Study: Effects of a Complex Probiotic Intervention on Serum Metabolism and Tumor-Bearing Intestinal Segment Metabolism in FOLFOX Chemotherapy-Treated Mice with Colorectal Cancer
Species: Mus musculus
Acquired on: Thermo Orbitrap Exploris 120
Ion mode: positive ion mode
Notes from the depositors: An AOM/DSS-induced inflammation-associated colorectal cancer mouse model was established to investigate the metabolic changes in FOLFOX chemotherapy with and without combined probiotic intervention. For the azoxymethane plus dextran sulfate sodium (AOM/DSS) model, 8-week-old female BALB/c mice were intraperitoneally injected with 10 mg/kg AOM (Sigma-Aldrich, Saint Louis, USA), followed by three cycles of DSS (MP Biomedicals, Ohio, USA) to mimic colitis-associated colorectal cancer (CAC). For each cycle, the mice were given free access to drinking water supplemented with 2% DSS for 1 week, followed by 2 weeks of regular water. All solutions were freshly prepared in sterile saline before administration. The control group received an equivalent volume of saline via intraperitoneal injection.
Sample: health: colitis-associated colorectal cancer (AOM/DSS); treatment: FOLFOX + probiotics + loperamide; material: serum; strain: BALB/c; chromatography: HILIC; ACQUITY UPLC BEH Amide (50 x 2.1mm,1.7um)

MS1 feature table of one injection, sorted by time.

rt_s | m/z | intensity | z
49 | 173.067 | 1.6e5 | -
49 | 294.170 | 1.5e5 | -
49 | 475.282 | 1.3e5 | -
49 | 148.961 | 1.3e5 | -
49 | 124.087 | 1.3e5 | -
49 | 340.248 | 1.2e5 | -
49 | 260.186 | 1.1e5 | -
49 | 207.174 | 1.1e5 | -
50 | 100.039 | 3.1e5 | -
50 | 385.306 | 3.1e5 | -
50 | 121.032 | 2.8e5 | -
50 | 820.643 | 2.2e5 | -
50 | 331.190 | 2.0e5 | -
50 | 189.066 | 1.6e5 | -
50 | 223.169 | 1.6e5 | -
50 | 814.534 | 1.3e5 | -
50 | 232.118 | 1.3e5 | -
51 | 372.274 | 6.2e5 | 1
51 | 416.301 | 4.6e5 | 1
51 | 493.292 | 3.2e5 | -
51 | 100.076 | 2.7e5 | -
51 | 388.269 | 2.6e5 | -
51 | 139.112 | 2.0e5 | -
51 | 209.023 | 1.9e5 | -
51 | 142.061 | 1.4e5 | -
51 | 318.215 | 1.2e5 | -
51 | 337.199 | 1.1e5 | -
51 | 910.539 | 1.1e5 | -
51 | 309.110 | 1.0e5 | -
51 | 237.149 | 7.4e5 | -
51 | 319.227 | 5.1e5 | 1
51 | 301.216 | 4.6e5 | -
51 | 377.230 | 3.2e5 | -
51 | 759.537 | 2.7e5 | -
51 | 519.404 | 2.0e5 | -
51 | 865.528 | 1.9e5 | -
51 | 283.175 | 1.6e5 | -
51 | 253.143 | 1.4e5 | -
51 | 452.395 | 1.3e5 | -
52 | 175.083 | 2.7e6 | -
52 | 197.064 | 1.9e6 | 1
52 | 103.050 | 1.1e6 | -
52 | 213.038 | 5.7e5 | -
52 | 146.980 | 4.9e5 | -
52 | 115.050 | 4.4e5 | -
52 | 402.358 | 3.5e5 | 1
52 | 85.040 | 2.9e5 | -
52 | 393.204 | 2.3e5 | -
52 | 180.088 | 2.0e5 | -
52 | 166.050 | 1.9e5 | -
52 | 351.178 | 1.7e5 | -
52 | 235.119 | 1.7e5 | -
52 | 102.066 | 1.4e5 | -
52 | 139.123 | 1.4e5 | -
52 | 333.206 | 1.3e5 | -
52 | 289.183 | 1.3e5 | -
52 | 738.589 | 9.7e4 | -
52 | 139.915 | 9.5e4 | -
53 | 88.076 | 1.4e6 | -
53 | 312.217 | 6.9e5 | 1
53 | 750.562 | 5.5e5 | 1
53 | 246.170 | 1.7e5 | -
53 | 279.232 | 1.7e5 | -
53 | 251.103 | 1.1e5 | -
53 | 142.086 | 1.0e5 | -
53 | 370.259 | 8.8e4 | -
53 | 239.164 | 1.7e5 | -
53 | 789.555 | 1.4e5 | -
53 | 193.046 | 1.3e5 | -
53 | 487.299 | 9.6e4 | -
54 | 154.098 | 1.0e6 | -
54 | 311.183 | 2.2e5 | -
54 | 143.082 | 2.0e5 | -
54 | 227.994 | 2.0e5 | -
54 | 512.306 | 1.4e5 | -
54 | 191.077 | 1.2e5 | -
54 | 386.310 | 9.7e4 | -
54 | 878.575 | 9.6e4 | -
54 | 856.581 | 8.8e4 | -
54 | 123.055 | 7.6e4 | -
54 | 822.539 | 4.0e5 | -
54 | 202.217 | 1.9e5 | -
54 | 801.550 | 1.1e5 | -
54 | 549.259 | 9.7e4 | -
55 | 178.071 | 4.2e5 | -
55 | 213.059 | 2.7e5 | -
55 | 779.571 | 1.5e5 | -
55 | 327.201 | 1.4e5 | -
55 | 734.537 | 1.2e5 | -
55 | 410.202 | 1.2e5 | -
55 | 329.139 | 1.2e5 | -
55 | 473.266 | 1.0e5 | -
55 | 320.103 | 1.0e5 | -
55 | 214.061 | 9.7e4 | -
55 | 839.636 | 8.8e4 | -
56 | 457.023 | 7.1e5 | 1
56 | 145.076 | 6.1e5 | -
56 | 441.049 | 5.3e5 | -
56 | 300.253 | 3.6e5 | -
56 | 258.984 | 2.7e5 | -
56 | 491.277 | 2.5e5 | -
56 | 472.997 | 2.4e5 | -
56 | 650.439 | 2.0e5 | -
56 | 533.286 | 2.0e5 | -
56 | 829.681 | 1.9e5 | -
56 | 186.066 | 1.5e5 | -
56 | 722.567 | 1.5e5 | -
56 | 769.596 | 1.1e5 | -
56 | 978.592 | 1.0e5 | -
56 | 876.562 | 9.7e4 | -
56 | 132.066 | 9.7e4 | -
56 | 644.494 | 8.0e4 | -
56 | 137.046 | 1.3e6 | -
56 | 222.058 | 7.9e5 | -
56 | 130.159 | 6.5e5 | -
56 | 826.562 | 5.5e5 | 1
56 | 509.288 | 3.7e5 | -
56 | 848.559 | 3.3e5 | -
56 | 758.499 | 3.2e5 | -
56 | 274.958 | 2.3e5 | -
56 | 903.581 | 1.8e5 | -
56 | 845.531 | 1.6e5 | -
56 | 188.082 | 1.6e5 | -
56 | 113.046 | 1.5e5 | -
56 | 531.270 | 1.4e5 | -
56 | 70.029 | 1.2e5 | -
56 | 872.558 | 1.2e5 | -
56 | 130.050 | 1.1e5 | -
56 | 601.277 | 1.1e5 | -
56 | 162.076 | 8.8e4 | -
56 | 386.161 | 7.4e4 | -
57 | 120.066 | 4.8e5 | -
57 | 140.118 | 4.6e5 | -
57 | 325.068 | 1.7e5 | -
57 | 496.421 | 1.6e5 | -
57 | 850.571 | 1.4e5 | -
57 | 407.183 | 1.3e5 | -
57 | 467.277 | 1.2e5 | -
57 | 107.049 | 1.1e5 | -
57 | 180.102 | 1.1e5 | -
57 | 596.415 | 1.0e5 | -
57 | 547.244 | 1.0e5 | -
57 | 838.569 | 8.1e4 | -
58 | 829.557 | 9.4e4 | -
58 | 321.060 | 6.4e5 | -
58 | 305.085 | 4.2e5 | -
58 | 246.134 | 3.5e5 | -
58 | 309.095 | 1.9e5 | -
58 | 391.209 | 1.4e5 | -
58 | 907.527 | 7.9e4 | -
59 | 90.055 | 2.7e5 | -
59 | 218.211 | 2.0e5 | -
59 | 194.139 | 1.7e5 | -
59 | 496.339 | 1.1e5 | -
59 | 288.253 | 1.1e5 | -
59 | 179.074 | 1.0e5 | -
59 | 615.487 | 8.9e4 | -
59 | 179.118 | 8.5e4 | -
60 | 140.002 | 7.1e5 | -
60 | 151.061 | 7.0e5 | -
60 | 283.103 | 5.6e5 | -
60 | 138.055 | 4.7e5 | -
60 | 160.060 | 2.3e5 | -
60 | 153.058 | 1.3e5 | -
60 | 184.003 | 1.1e5 | -
60 | 362.196 | 1.0e5 | -
60 | 96.044 | 8.5e4 | -
60 | 144.066 | 8.4e4 | -
60 | 541.450 | 7.4e4 | -
60 | 186.076 | 4.3e5 | -
60 | 114.091 | 4.2e5 | -
60 | 169.061 | 2.2e5 | -
60 | 425.158 | 1.3e5 | -
60 | 636.315 | 1.0e5 | -
60 | 142.086 | 7.7e4 | -
61 | 233.092 | 2.0e5 | -
61 | 98.975 | 1.5e5 | -
61 | 282.191 | 1.2e5 | -
61 | 651.443 | 8.9e4 | -
62 | 882.506 | 9.4e4 | -
62 | 248.128 | 8.0e4 | -
62 | 867.542 | 8.0e4 | -
62 | 166.061 | 7.7e4 | -
62 | 468.389 | 6.7e4 | -
62 | 176.071 | 1.6e6 | 1
62 | 206.046 | 6.6e5 | -
62 | 127.098 | 3.0e5 | -
62 | 757.591 | 2.8e5 | -
62 | 375.130 | 2.7e5 | -
62 | 87.055 | 2.3e5 | -
62 | 273.064 | 1.7e5 | -
62 | 206.081 | 1.6e5 | -
62 | 204.077 | 1.1e5 | -
62 | 234.100 | 9.8e4 | -
62 | 217.097 | 9.2e4 | -
62 | 141.102 | 8.4e4 | -
62 | 162.055 | 7.9e4 | -
63 | 222.020 | 9.0e5 | -
63 | 181.028 | 3.6e5 | -
63 | 104.107 | 2.7e5 | -
